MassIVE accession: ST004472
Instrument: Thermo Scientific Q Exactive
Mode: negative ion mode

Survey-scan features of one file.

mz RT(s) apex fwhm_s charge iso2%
222.010 368 8.9e4 88 - -
235.005 380 4.3e4 83 - -
173.072 385 9.2e4 19 - -
89.035 385 4.4e4 67 - -
158.126 386 3.8e4 41 - -
345.126 387 7.0e4 20 - -
343.498 387 3.9e4 64 - -
167.997 389 2.9e5 7 - -
149.997 390 8.8e4 17 - -
121.053 390 8.5e4 29 - -
169.064 392 8.4e4 33 - -
120.045 393 5.8e4 42 - -
108.045 395 2.0e5 36 - -
136.040 395 6.4e4 50 - -
227.087 396 1.5e5 20 - -
219.142 396 5.7e4 17 - -
168.136 398 2.5e5 13 - -
330.156 398 1.2e5 40 - -
203.042 398 1.0e5 23 - -
360.120 398 6.6e4 33 - -
204.136 398 6.1e4 32 - -
309.171 398 4.0e4 45 - -
150.114 399 9.5e4 35 - -
182.057 400 9.2e4 48 - -
220.147 400 5.9e4 42 - -
782.006 400 3.9e4 42 - -
236.105 402 2.3e5 39 1 -
641.663 402 4.1e4 26 - -
121.032 403 2.1e5 49 - -
211.036 403 1.1e5 37 - -
151.062 403 7.0e4 56 - -
183.041 403 5.7e4 42 - -
228.026 403 4.8e4 33 - -
331.149 405 2.0e5 42 - -
221.154 405 1.4e5 40 1 -
213.052 405 1.4e5 39 - -
92.034 406 4.0e5 49 - -
219.140 406 1.1e5 33 - -
135.048 406 6.9e4 43 - -
248.973 408 7.2e4 97 - -
147.012 408 4.3e4 17 - -
328.168 409 6.6e4 49 - -
89.043 410 1.5e5 46 - -
117.038 410 6.1e4 43 - -
332.153 410 4.3e4 30 - -
153.059 410 4.3e4 36 - -
242.042 410 3.8e4 35 - -
221.041 412 1.3e5 43 - -
323.011 412 1.1e5 58 - -
242.078 412 4.5e4 59 - -
223.038 412 4.4e4 39 - -
838.505 412 4.0e4 19 - -
218.933 413 1.2e5 29 - -
189.036 413 6.6e4 65 - -
220.929 413 3.9e4 40 - -
74.024 415 3.0e5 45 - -
215.070 418 4.0e4 17 - -
375.114 419 4.0e4 36 - -
179.094 421 4.4e4 20 - -
137.083 422 2.0e5 14 - -
165.056 422 1.1e5 9 - -
179.035 422 9.2e4 12 - -
108.057 422 5.2e4 14 - -
642.996 422 4.1e4 13 - -
295.609 423 1.4e5 6 - -
251.115 423 4.9e4 13 - -
309.088 423 4.8e4 7 - -
325.008 423 4.3e4 47 - -
130.931 423 3.9e4 19 - -
296.617 425 1.4e5 9 - -
391.070 425 1.3e5 13 1 37
327.181 425 1.1e5 6 - -
135.020 425 8.9e4 7 - -
91.030 425 7.7e4 7 - -
225.099 425 5.6e4 12 - -
149.024 426 2.2e5 43 - -
241.030 426 1.1e5 12 - -
243.046 426 6.6e4 12 - -
188.023 426 6.2e4 35 - -
215.015 426 4.3e4 6 - -
243.027 426 4.0e4 13 - -
127.897 428 3.9e5 53 - -
345.087 428 3.7e5 7 - -
252.054 428 2.8e5 7 - -
192.067 428 1.8e5 7 - -
514.284 428 1.8e5 6 - -
206.082 428 1.8e5 7 - -
172.088 428 1.4e5 7 - -
216.078 428 1.3e5 7 - -
172.040 428 9.7e4 16 - -
311.104 428 9.2e4 6 - -
254.052 428 8.2e4 6 - -
136.863 429 3.0e5 22 - -
224.165 429 1.6e5 10 - -
621.999 429 1.4e5 36 - -
188.035 429 1.3e5 9 - -
271.041 429 5.5e4 10 - -
728.004 429 5.3e4 22 - -
819.005 429 4.2e4 14 - -
138.860 429 4.1e4 17 - -
134.866 431 3.5e5 30 - -
623.996 431 1.8e5 32 - -
839.004 431 1.8e5 34 - -
598.493 431 1.5e5 33 - -
178.051 431 1.4e5 7 - -
147.066 431 1.2e5 12 - -
875.337 431 7.0e4 26 - -
838.338 431 5.0e4 7 - -
398.104 431 4.7e4 9 - -
358.480 431 4.0e4 9 - -
837.007 432 2.3e5 30 - -
622.997 432 1.7e5 36 - -
359.978 432 1.5e5 29 - -
624.995 432 1.3e5 30 - -
142.918 432 1.2e5 32 - -
625.993 432 1.1e5 32 1 -
136.862 432 1.0e5 16 - -
195.888 432 9.4e4 32 - -
599.491 432 9.3e4 30 - -
72.923 432 9.3e4 32 - -
834.677 432 8.9e4 29 - -
834.011 432 8.6e4 30 - -
621.000 432 6.9e4 40 - -
254.970 432 6.3e4 29 - -
348.997 432 5.7e4 49 - -
233.045 432 4.3e4 19 - -
943.512 432 4.3e4 12 - -
70.965 434 1.0e5 27 - -
143.028 434 1.0e5 23 - -
729.335 434 8.7e4 10 - -
678.996 434 7.7e4 14 - -
925.678 434 7.5e4 12 - -
201.967 434 6.5e4 30 - -
409.092 434 5.0e4 7 - -
172.098 435 3.9e5 9 - -
596.495 435 2.2e5 32 - -
443.990 435 1.7e5 27 - -
544.491 435 1.5e5 30 1 39
569.994 435 1.4e5 29 - -
587.994 435 1.1e5 27 - -
180.946 435 7.4e4 39 - -
604.331 435 6.9e4 29 - -
350.995 435 5.2e4 32 - -
919.505 435 4.7e4 10 - -
327.984 435 3.8e4 20 - -
176.952 436 9.1e4 47 - -
478.660 436 5.8e4 10 - -
217.062 436 5.3e4 13 - -
426.323 438 2.1e5 29 - -
842.000 438 7.5e4 29 - -
661.328 438 7.3e4 26 - -
600.490 438 5.7e4 29 - -
729.003 438 5.2e4 13 - -
247.981 438 5.1e4 11 - -
235.005 438 4.8e4 30 - -
836.009 439 2.8e5 29 - -
836.674 439 2.1e5 29 - -
785.002 439 1.9e5 29 - -
597.494 439 1.5e5 37 - -
141.029 439 1.2e5 27 - -
872.675 439 1.2e5 27 - -
514.660 439 1.2e5 26 - -
143.027 439 1.2e5 32 - -
873.340 439 9.8e4 26 - -
594.499 439 9.4e4 34 - -
196.063 439 9.0e4 32 - -
141.973 439 8.9e4 30 - -
677.665 439 8.9e4 32 - -
730.668 439 7.9e4 27 - -
499.322 439 7.8e4 13 - -
567.997 439 7.5e4 30 - -
197.958 439 7.3e4 34 - -
942.014 439 7.2e4 30 - -
571.991 439 7.1e4 29 - -
194.065 439 7.0e4 32 - -
944.676 439 5.2e4 27 - -
444.656 441 2.4e5 27 - -
276.479 441 2.3e5 29 - -
487.494 441 2.1e5 30 - -
481.988 441 1.7e5 26 - -
425.657 441 1.3e5 29 - -
413.980 441 1.2e5 30 - -
698.661 441 8.1e4 27 - -
194.976 441 7.8e4 30 - -
89.997 441 6.3e4 30 - -
944.511 441 6.0e4 19 1 -
918.506 441 5.3e4 13 - -
555.321 441 5.3e4 14 - -
349.996 441 5.2e4 43 - -
732.665 441 5.1e4 27 - -
876.003 441 5.0e4 23 - -
258.921 442 2.0e5 37 - -
277.478 442 1.8e5 29 - -
927.674 442 9.6e4 16 - -
278.476 442 9.4e4 26 - -
190.054 442 7.3e4 6 - -
945.341 442 6.3e4 9 - -
257.925 442 6.1e4 34 - -
355.484 442 5.7e4 30 - -
198.970 442 5.4e4 30 - -
928.339 442 5.1e4 20 - -
331.978 442 5.0e4 29 - -
980.677 442 4.7e4 20 - -
943.345 442 3.9e4 16 - -
112.914 442 3.8e4 16 - -
497.659 444 4.3e5 29 1 -
695.998 444 3.9e5 30 - -
427.654 444 2.9e5 29 - -
434.491 444 2.2e5 29 - -
837.340 444 2.1e5 30 - -
839.337 444 1.6e5 29 - -
274.483 444 1.5e5 30 - -
501.653 444 1.4e5 27 - -
550.662 444 1.4e5 26 - -
463.655 444 1.0e5 29 - -
658.000 444 8.1e4 29 - -
764.671 444 8.1e4 14 - -
800.007 444 7.3e4 27 - -
871.343 444 7.3e4 33 - -
839.503 444 5.9e4 23 1 -
799.342 444 4.0e4 14 - -
491.488 445 3.4e5 30 - -
496.993 445 2.9e5 29 - -
275.481 445 2.7e5 29 - -
516.658 445 2.5e5 29 - -
326.487 445 1.9e5 30 - -
514.994 445 1.8e5 29 - -
412.982 445 1.3e5 24 - -
447.984 445 1.2e5 14 - -
836.507 445 1.1e5 19 1 -
659.997 445 1.0e5 27 - -
482.654 445 1.0e5 21 - -
140.923 445 1.0e5 19 - -
141.030 445 9.8e4 26 - -
70.927 445 9.8e4 19 - -
164.035 445 9.2e4 10 - -
800.673 445 9.1e4 27 - -
541.495 445 9.0e4 32 - -
502.318 445 8.6e4 19 - -
195.890 445 7.7e4 19 - -
328.983 445 7.5e4 27 - -
182.002 445 7.1e4 118 - -
605.662 445 7.0e4 24 - -
606.994 445 6.3e4 23 - -
643.661 445 6.1e4 27 - -
624.660 445 6.1e4 26 - -
764.007 445 5.6e4 26 - -
691.338 445 5.4e4 30 - -
732.998 445 5.1e4 16 - -
540.496 445 5.0e4 20 - -
467.981 445 5.0e4 23 - -
593.500 445 4.3e4 29 - -
620.002 445 4.2e4 20 - -
154.947 445 3.8e4 14 - -
70.965 446 1.2e5 27 - -
87.999 446 9.3e4 30 - -
408.655 446 9.1e4 29 - -
801.339 446 8.7e4 30 - -
72.963 446 8.6e4 32 - -
943.012 446 6.8e4 30 - -
731.001 446 6.0e4 27 - -
837.672 446 5.3e4 14 - -
836.340 446 4.7e4 19 - -
981.342 446 4.5e4 34 - -
445.321 448 2.7e5 26 - -
352.989 448 2.6e5 30 - -
380.489 448 1.8e5 29 - -
480.657 448 1.6e5 29 - -
697.995 448 1.6e5 26 - -
783.671 448 1.5e5 27 - -
429.651 448 1.5e5 27 - -
658.665 448 1.4e5 24 - -
140.922 448 1.3e5 32 - -
70.927 448 1.3e5 32 - -
766.004 448 1.2e5 20 - -
802.004 448 1.1e5 26 - -
659.331 448 1.1e5 16 - -
142.919 448 1.1e5 19 - -
660.663 448 9.5e4 11 - -
606.328 448 8.9e4 14 - -
87.946 448 8.5e4 19 - -
72.923 448 8.2e4 19 - -
549.996 448 8.0e4 24 - -
468.980 448 6.9e4 34 - -
356.483 448 6.9e4 29 - -
838.338 448 6.0e4 9 - -
586.663 448 5.4e4 21 - -
585.996 448 5.4e4 9 - -
233.950 448 5.2e4 33 - -
535.655 448 4.6e4 14 - -
892.007 448 4.0e4 13 - -
627.990 448 3.9e4 13 - -
490.489 449 4.1e5 29 - -
436.488 449 4.0e5 29 - -
110.917 449 3.6e5 30 - -
488.492 449 3.5e5 29 - -
435.489 449 3.5e5 29 - -
437.486 449 3.5e5 29 - -
252.973 449 3.4e5 33 - -
500.987 449 2.8e5 29 - -
428.319 449 2.4e5 29 - -
492.486 449 2.1e5 29 - -
551.993 449 2.0e5 27 - -
481.323 449 1.6e5 27 - -
409.320 449 1.4e5 21 - -
676.999 449 1.4e5 27 1 -
784.337 449 1.4e5 29 - -
406.991 449 1.4e5 29 - -
595.497 449 1.3e5 30 - -
458.995 449 1.3e5 30 - -
333.477 449 1.3e5 32 - -
459.994 449 1.3e5 30 - -
307.974 449 1.2e5 30 - -
178.949 449 1.2e5 55 - -
410.652 449 1.2e5 27 - -
447.319 449 1.2e5 29 - -
872.008 449 1.2e5 26 - -
785.668 449 1.1e5 32 - -
570.993 449 1.1e5 30 - -
802.669 449 1.0e5 29 - -
874.006 449 9.5e4 30 - -
196.973 449 9.5e4 34 - -
927.008 449 8.5e4 11 - -
675.002 449 8.0e4 21 - -
678.330 449 7.6e4 30 - -
461.658 449 7.0e4 26 - -
411.318 449 6.8e4 26 - -
357.481 449 6.6e4 29 - -
781.674 449 6.2e4 32 3 -
129.940 449 6.2e4 34 - -
424.991 449 5.7e4 30 - -
639.001 449 5.5e4 21 - -
392.318 449 5.3e4 24 - -
925.012 449 4.7e4 17 - -
197.884 449 4.5e4 27 - -
144.914 449 4.4e4 27 - -
549.330 449 4.2e4 23 - -
534.992 449 3.9e4 16 - -
694.001 451 4.3e5 27 1 -
838.006 451 3.9e5 30 - -
332.478 451 3.9e5 30 - -
500.321 451 3.4e5 29 - -
426.988 451 3.2e5 26 - -
428.985 451 1.8e5 27 - -
496.327 451 1.4e5 26 - -
405.992 451 1.3e5 29 - -
692.004 451 1.3e5 24 - -
730.002 451 1.2e5 30 - -
462.324 451 1.0e5 21 - -
568.995 451 9.9e4 30 - -
330.980 451 9.8e4 13 - -
731.333 451 9.8e4 14 - -
433.492 451 9.6e4 29 - -
786.999 451 9.0e4 29 - -
838.505 451 8.5e4 30 - -
483.319 451 8.1e4 21 - -
675.667 451 8.1e4 26 - -
143.970 451 7.8e4 30 - -
786.001 451 6.9e4 30 3 -
768.666 451 6.8e4 23 - -
392.984 451 6.6e4 23 - -
231.953 451 6.3e4 36 - -
804.001 451 5.9e4 26 - -
200.931 451 5.7e4 40 - -
980.010 451 5.3e4 16 - -
273.484 451 5.2e4 29 - -
607.659 451 5.2e4 21 - -
835.508 451 4.9e4 19 - -
249.978 451 4.9e4 7 - -
229.956 451 4.7e4 27 - -
978.014 451 4.6e4 9 - -
489.491 452 4.4e5 30 - -
411.983 452 4.3e5 29 - -
695.333 452 4.2e5 29 1 47
410.985 452 3.8e5 29 - -
696.664 452 3.6e5 29 - -
302.981 452 3.5e5 29 - -
146.967 452 3.1e5 32 - -
693.336 452 2.9e5 29 1 -
466.983 452 2.6e5 30 - -
438.485 452 2.4e5 29 - -
517.323 452 2.4e5 29 - -
445.987 452 2.4e5 23 - -
553.324 452 2.3e5 21 - -
385.482 452 2.2e5 29 - -
692.670 452 2.1e5 29 - -
840.002 452 2.1e5 29 1 -
552.659 452 2.0e5 29 - -
838.671 452 1.9e5 29 - -
300.984 452 1.8e5 29 - -
513.995 452 1.8e5 33 - -
519.986 452 1.7e5 29 - -
551.328 452 1.7e5 26 - -
553.991 452 1.5e5 27 - -
304.978 452 1.4e5 29 - -
479.991 452 1.3e5 23 - -
641.663 452 1.3e5 29 - -
731.999 452 1.3e5 20 - -
518.654 452 1.3e5 19 3 -
640.998 452 1.2e5 16 - -
